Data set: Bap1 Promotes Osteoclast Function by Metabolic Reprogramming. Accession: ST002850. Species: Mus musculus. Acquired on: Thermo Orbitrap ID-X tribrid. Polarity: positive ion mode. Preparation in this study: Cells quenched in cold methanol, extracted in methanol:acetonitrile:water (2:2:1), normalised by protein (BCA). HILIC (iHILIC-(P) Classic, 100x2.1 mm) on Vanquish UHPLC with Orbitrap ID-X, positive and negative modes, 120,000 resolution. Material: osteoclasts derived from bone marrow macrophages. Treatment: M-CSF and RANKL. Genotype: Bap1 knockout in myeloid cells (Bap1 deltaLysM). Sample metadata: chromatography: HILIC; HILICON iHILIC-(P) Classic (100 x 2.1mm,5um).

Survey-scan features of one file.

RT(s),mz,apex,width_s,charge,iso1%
693,658.783,4.1e3,17,-,-
693,171.121,3.9e3,79,-,-
693,324.866,3.3e3,10,-,-
693,144.102,3.3e3,19,-,-
693,124.051,3.1e3,31,-,-
693,227.128,2.7e3,27,-,-
693,182.092,2.7e3,12,-,-
695,114.066,7.6e4,30,-,-
695,83.061,3.5e4,13,-,-
695,137.082,2.9e4,343,-,-
695,440.863,2.7e4,13,-,-
695,616.827,8.3e3,23,-,-
695,320.894,7.6e3,23,-,-
695,638.809,7.5e3,12,-,-
695,540.822,7.1e3,8,-,-
695,84.056,5.9e3,40,-,-
695,236.950,5.6e3,33,-,-
695,168.102,4.5e3,102,-,-
695,338.342,4.1e3,36,-,-
695,140.071,3.8e3,56,-,-
695,181.097,3.6e3,65,-,-
695,119.086,3.5e3,25,-,-
695,126.103,3.5e3,15,-,-
695,183.113,3.0e3,17,-,-
695,680.765,2.8e3,12,-,-
695,224.164,2.5e3,15,-,-
697,462.845,2.3e4,12,-,-
697,259.966,1.9e4,125,-,-
697,484.827,1.1e4,10,-,-
697,280.873,9.4e3,13,-,-
697,192.088,7.0e3,95,-,-
697,302.855,6.5e3,15,-,-
697,546.827,5.8e3,12,-,-
697,342.876,5.1e3,17,-,-
697,85.040,3.8e3,36,-,-
697,125.096,3.2e3,58,-,-
697,134.096,2.8e3,12,-,-
699,234.917,7.4e4,12,-,-
699,147.169,6.5e3,10,-,-
699,158.165,5.0e3,8,-,-
